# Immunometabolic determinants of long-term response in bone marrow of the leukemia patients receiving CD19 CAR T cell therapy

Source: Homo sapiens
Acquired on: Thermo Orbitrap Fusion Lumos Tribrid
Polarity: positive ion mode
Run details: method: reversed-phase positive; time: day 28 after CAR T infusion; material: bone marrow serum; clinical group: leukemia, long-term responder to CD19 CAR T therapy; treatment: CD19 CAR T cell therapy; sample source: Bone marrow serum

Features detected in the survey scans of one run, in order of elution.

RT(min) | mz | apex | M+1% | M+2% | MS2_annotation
1.00 | 635.3778 | 6.7e6 | - | - |
1.01 | 226.9517 | 2.8e8 | 3 | 1 |
1.01 | 430.9138 | 1.5e8 | 7 | 3 |
1.01 | 702.8634 | 1.4e8 | 11 | 3 |
1.01 | 634.8760 | 1.2e8 | 10 | 3 |
1.01 | 770.8506 | 1.2e8 | 12 | 3 |
1.01 | 838.8377 | 1.1e8 | 14 | 4 |
1.01 | 566.8885 | 1.1e8 | 10 | 4 |
1.01 | 498.9013 | 9.9e7 | 8 | 3 |
1.01 | 362.9264 | 8.7e7 | 6 | 2 |
1.01 | 906.8252 | 6.7e7 | 14 | 4 |
1.01 | 158.9641 | 5.4e7 | 3 | - |
1.01 | 446.8878 | 2.0e7 | 8 | 9 |
1.01 | 294.9392 | 2.0e7 | 6 | - |
1.01 | 744.8449 | 1.8e7 | - | - |
1.01 | 778.8377 | 1.7e7 | 17 | - |
1.01 | 718.8374 | 1.6e7 | 17 | - |
1.01 | 812.8316 | 1.6e7 | 22 | - |
1.01 | 786.8246 | 1.5e7 | - | - |
1.01 | 650.8501 | 1.4e7 | 12 | - |
1.01 | 854.8117 | 1.4e7 | 15 | - |
1.01 | 846.8248 | 1.3e7 | 27 | - |
1.01 | 582.8626 | 1.3e7 | 9 | 6 |
1.01 | 514.8750 | 1.3e7 | - | - |
1.01 | 948.8063 | 1.2e7 | 29 | - |
1.01 | 914.8121 | 1.2e7 | 25 | - |
1.01 | 378.9003 | 1.2e7 | - | - |
1.01 | 922.7991 | 1.1e7 | 22 | - |
1.01 | 608.8706 | 9.7e6 | 13 | - |
1.01 | 982.7993 | 9.4e6 | 30 | - |
1.01 | 941.3208 | 8.5e6 | - | - |
1.01 | 873.3333 | 8.2e6 | - | - |
1.01 | 1016.7936 | 7.6e6 | - | - |
1.01 | 669.3717 | 7.5e6 | 54 | - |
1.01 | 990.7865 | 6.0e6 | 24 | - |
1.02 | 242.9255 | 2.7e7 | 3 | 9 |
1.02 | 697.8491 | 9.7e6 | - | - |
1.02 | 731.8428 | 9.7e6 | - | - |
1.02 | 663.8555 | 9.5e6 | - | - |
1.02 | 935.8045 | 6.3e6 | - | - |
1.03 | 692.8344 | 3.9e7 | - | - |
1.03 | 420.8852 | 3.7e7 | - | - |
1.03 | 760.8217 | 3.6e7 | - | - |
1.03 | 488.8724 | 3.0e7 | - | - |
1.03 | 828.8092 | 2.6e7 | - | - |
1.03 | 896.7960 | 1.8e7 | - | - |
1.03 | 694.8324 | 1.2e7 | - | - |
1.03 | 964.7834 | 1.1e7 | - | - |
1.03 | 629.8619 | 9.2e6 | - | - |
1.03 | 794.8152 | 7.1e6 | - | - |
1.03 | 595.8682 | 6.4e6 | - | - |
1.03 | 726.8281 | 6.2e6 | - | - |
1.04 | 216.9227 | 6.9e7 | - | - |
1.04 | 352.8976 | 2.3e7 | - | - |
1.04 | 175.1190 | 1.8e7 | 7 | - |
1.04 | 156.0767 | 6.2e6 | - | - |
1.05 | 191.0403 | 3.9e7 | - | - |
1.05 | 206.8939 | 7.5e6 | - | - |
1.05 | 147.0763 | 4.0e7 | 6 | - |
1.05 | 130.0497 | 3.4e7 | 5 | - |
1.05 | 169.0582 | 2.1e7 | - | - |
1.07 | 162.1122 | 2.5e8 | 8 | - | C7H16NO3+
1.07 | 114.0659 | 1.9e7 | 4 | - | C4H8N3O+
1.07 | 148.0601 | 6.6e6 | - | - | glutamic acid, C5H9NO4 [M+H]+
1.08 | 203.0522 | 3.5e8 | 6 | 1 |
1.08 | 383.1151 | 2.6e7 | 13 | 3 |
1.08 | 205.0675 | 1.1e7 | 6 | - |
1.08 | 258.1095 | 7.6e6 | 9 | - | C8H21NO6P+
1.08 | 325.1122 | 6.4e6 | 14 | - |
1.08 | 261.0107 | 6.2e6 | 7 | 32 |
1.11 | 118.0860 | 3.7e7 | 6 | 1 |
1.13 | 132.0766 | 8.0e6 | 4 | 3 |
1.14 | 146.1175 | 9.1e6 | 8 | - | C7H16NO2+
1.14 | 116.0705 | 8.5e6 | - | - |
1.15 | 138.0548 | 8.1e6 | 8 | - | C7H8NO2+
1.17 | 116.0706 | 8.6e7 | 0 | - | C5H10NO2+
1.24 | 144.1019 | 6.2e7 | 0 | - | C7H14NO2+
1.28 | 139.9821 | 9.6e6 | - | - |
1.29 | 146.0811 | 1.6e7 | 6 | - |
1.34 | 371.1011 | 1.7e7 | - | - |
1.34 | 160.1332 | 8.0e6 | 8 | - | C8H18NO2+
1.37 | 118.0862 | 1.5e7 | - | - | C5H12NO2+
1.39 | 126.1364 | 9.9e8 | 0 | 1 |
1.39 | 127.1393 | 5.6e7 | 1 | 1 |
1.39 | 125.1307 | 1.8e7 | - | - |
1.39 | 148.1184 | 1.0e7 | 6 | - |
1.41 | 118.0862 | 1.0e8 | 6 | - | C5H12NO2+
1.45 | 267.0588 | 6.1e6 | 9 | - |
1.46 | 148.0968 | 6.7e6 | 7 | - | C6H14NO3+
1.49 | 204.1230 | 7.6e7 | 10 | 1 | C9H18NO4+
1.50 | 169.0356 | 2.0e8 | 6 | - | Uric acid, C5H4N4O3 [M+H]+
1.50 | 288.1894 | 6.7e7 | 13 | 2 |
1.50 | 130.0862 | 3.7e7 | 7 | - | C6H12NO2+
1.51 | 150.0583 | 5.6e7 | 6 | 5 | Methionine, C5H11NO2S [M+H]+
1.51 | 270.1787 | 5.5e7 | 12 | 2 |
1.51 | 137.0458 | 3.6e7 | 6 | - |
1.51 | 133.0318 | 1.9e7 | - | - | C5H9O2S+
1.51 | 677.2367 | 1.2e7 | 27 | - |
1.51 | 280.1390 | 1.0e7 | 12 | - | C11H22NO7+
1.51 | 262.1286 | 9.5e6 | 12 | - |
1.51 | 123.0553 | 6.5e6 | - | - | C6H7N2O+
1.52 | 315.0192 | 2.1e7 | 13 | 7 |
1.54 | 170.9767 | 8.0e6 | 3 | 12 |
1.58 | 202.1801 | 1.4e7 | 12 | - | 4-Hydroxy-1-(2-hydroxyethyl)-2,2,6,6-tetramethylpiperidine, C11H23NO2 [M+H]+
1.61 | 214.0859 | 6.3e6 | 10 | 3 |
1.61 | 574.2939 | 6.1e6 | 30 | 5 | C22H40N9O9+
1.61 | 287.6509 | 2.4e7 | 25 | - |
1.61 | 278.6455 | 1.3e7 | 26 | - |
1.62 | 219.0414 | 2.0e7 | 7 | - |
1.62 | 153.0407 | 6.3e6 | - | - |
1.67 | 182.0813 | 2.2e8 | 10 | - | Tyrosine, C9H11NO3 [M+H]+
1.67 | 119.0491 | 1.3e7 | 10 | - | C8H7O+
1.68 | 136.0757 | 6.1e7 | 9 | - | C8H10NO+
1.68 | 165.0546 | 5.9e7 | 10 | - | C9H9O3+
1.68 | 123.0440 | 2.5e7 | - | - |
1.68 | 130.0499 | 1.8e7 | 5 | - |
1.68 | 147.0441 | 1.4e7 | 9 | - | C9H7O2+
1.73 | 243.0547 | 1.1e7 | 8 | 4 |
1.82 | 307.0381 | 1.4e7 | 11 | 7 |
1.89 | 132.1019 | 5.5e7 | 0 | - |
2.10 | 132.1019 | 1.6e8 | 0 | - |
2.10 | 133.1050 | 1.1e7 | 2 | - |
2.39 | 245.0704 | 1.3e7 | 8 | 5 |
2.48 | 139.9822 | 2.7e7 | - | - |
2.49 | 158.9613 | 6.0e6 | - | - |
2.50 | 153.0659 | 1.5e7 | 8 | 1 | C7H9N2O2+
2.69 | 259.0496 | 8.6e6 | 9 | 5 | C8H11N4O4S+
3.58 | 116.9662 | 6.8e6 | - | - |
3.68 | 209.0921 | 7.3e6 | 10 | 1 | Kynurenine, C10H12N2O3 [M+H]+
3.78 | 116.9661 | 7.2e6 | - | - |
3.82 | 116.9663 | 6.5e6 | - | - |
4.03 | 116.9663 | 6.9e6 | - | - |
4.14 | 371.1012 | 2.2e7 | - | - |
4.21 | 121.0840 | 1.2e8 | 0 | - |
4.21 | 120.0808 | 8.9e7 | - | - |
4.22 | 167.0895 | 2.3e8 | 8 | - |
4.22 | 166.0865 | 1.7e8 | - | - |
4.22 | 122.0873 | 9.5e6 | 4 | - |
4.26 | 121.0842 | 5.4e7 | - | - |
4.44 | 116.9662 | 8.6e6 | - | - |
4.55 | 116.9661 | 8.6e6 | - | - |
4.64 | 372.1017 | 6.3e6 | - | - |
4.67 | 116.9662 | 9.0e6 | - | - |
4.76 | 116.9662 | 8.9e6 | - | - |
4.76 | 355.0700 | 7.2e6 | - | - |
4.86 | 116.9663 | 6.7e6 | - | - |
5.03 | 139.9822 | 3.0e7 | - | - |
5.45 | 241.0699 | 1.0e7 | 20 | - |
5.63 | 241.0699 | 7.3e6 | 21 | - |
5.77 | 944.3578 | 2.4e7 | 44 | 13 |
5.78 | 188.0706 | 2.4e8 | 12 | - |
5.78 | 205.0971 | 1.4e8 | 12 | 1 | Tryptophan, C11H12N2O2 [M+H]+
5.78 | 146.0600 | 2.0e7 | 9 | - | C9H8NO+
5.78 | 144.0807 | 1.3e7 | 10 | - | C10H10N+
5.78 | 118.0650 | 1.1e7 | 10 | - | C8H8N+
5.78 | 159.0916 | 8.7e6 | 11 | - |
5.82 | 185.1286 | 8.2e6 | 9 | - | C9H17N2O2+
5.82 | 410.0588 | 7.7e6 | 18 | 7 |
5.85 | 281.1132 | 1.1e7 | 15 | - | Asp-Phe, C13H16N2O5 [M+H]+
5.89 | 172.1333 | 1.6e8 | 10 | - | gabapentin, C9H17NO2 [M+H]+
5.89 | 154.1227 | 2.5e7 | 10 | - | C9H16NO+
6.06 | 453.2456 | 3.8e7 | 47 | - |
6.13 | 114.0913 | 1.3e7 | 7 | - |
6.13 | 283.1752 | 7.4e6 | 13 | - |
6.13 | 300.2018 | 6.2e6 | 12 | - |
6.15 | 130.1590 | 8.4e6 | 9 | - |
6.15 | 247.1442 | 6.8e6 | 14 | - | Hypaphorine, C14H18N2O2 [M+H]+
6.15 | 316.2120 | 6.6e6 | 17 | - | C16H30NO5+
6.21 | 428.0693 | 8.4e6 | 21 | 8 |
6.29 | 344.2278 | 3.1e7 | 17 | 2 | C14H34NO8+
6.29 | 327.2014 | 1.5e7 | 16 | - | C14H31O8+
6.29 | 539.2697 | 8.4e6 | 53 | - |
6.32 | 358.2071 | 8.3e6 | 15 | - |
6.32 | 190.9931 | 6.0e6 | - | - |
6.33 | 603.7911 | 1.8e8 | 63 | - |
6.34 | 675.8173 | 2.4e7 | 69 | - |
6.34 | 632.3015 | 1.2e7 | 56 | - |
6.35 | 510.7589 | 7.6e7 | 54 | - |
6.35 | 768.8493 | 9.8e6 | 76 | - |
6.40 | 257.1623 | 1.4e7 | 24 | - |
6.40 | 491.3357 | 1.3e7 | 36 | - | C28H44N4NaO2+
6.40 | 178.2892 | 8.5e6 | - | - |
6.40 | 236.1944 | 7.5e6 | - | - |
6.41 | 235.1810 | 7.1e9 | 15 | 1 | C14H23N2O+
6.41 | 733.3312 | 1.2e8 | 68 | - |
6.41 | 388.2543 | 1.9e7 | - | - | C16H38NO9+
6.41 | 393.2096 | 1.8e7 | - | - |
6.41 | 940.7270 | 1.2e7 | - | - |
6.41 | 371.2275 | 7.3e6 | - | - | C16H35O9+
6.41 | 178.2867 | 6.3e6 | - | - |
6.45 | 428.0692 | 1.4e7 | 18 | 9 |
6.46 | 402.2332 | 6.1e6 | 19 | - |
6.51 | 808.8325 | 2.3e7 | 81 | - |
6.52 | 432.2803 | 5.5e7 | 20 | 3 | C18H42NO10+
6.52 | 415.2540 | 1.1e7 | 19 | - | C18H38O10 [M+H]+
6.56 | 279.1703 | 1.2e7 | 15 | - |
6.57 | 446.2596 | 8.4e6 | 19 | 4 |
6.59 | 702.5115 | 6.2e6 | - | - |
6.62 | 476.3064 | 5.4e7 | 23 | 4 |
6.62 | 459.2801 | 8.9e6 | 23 | - |
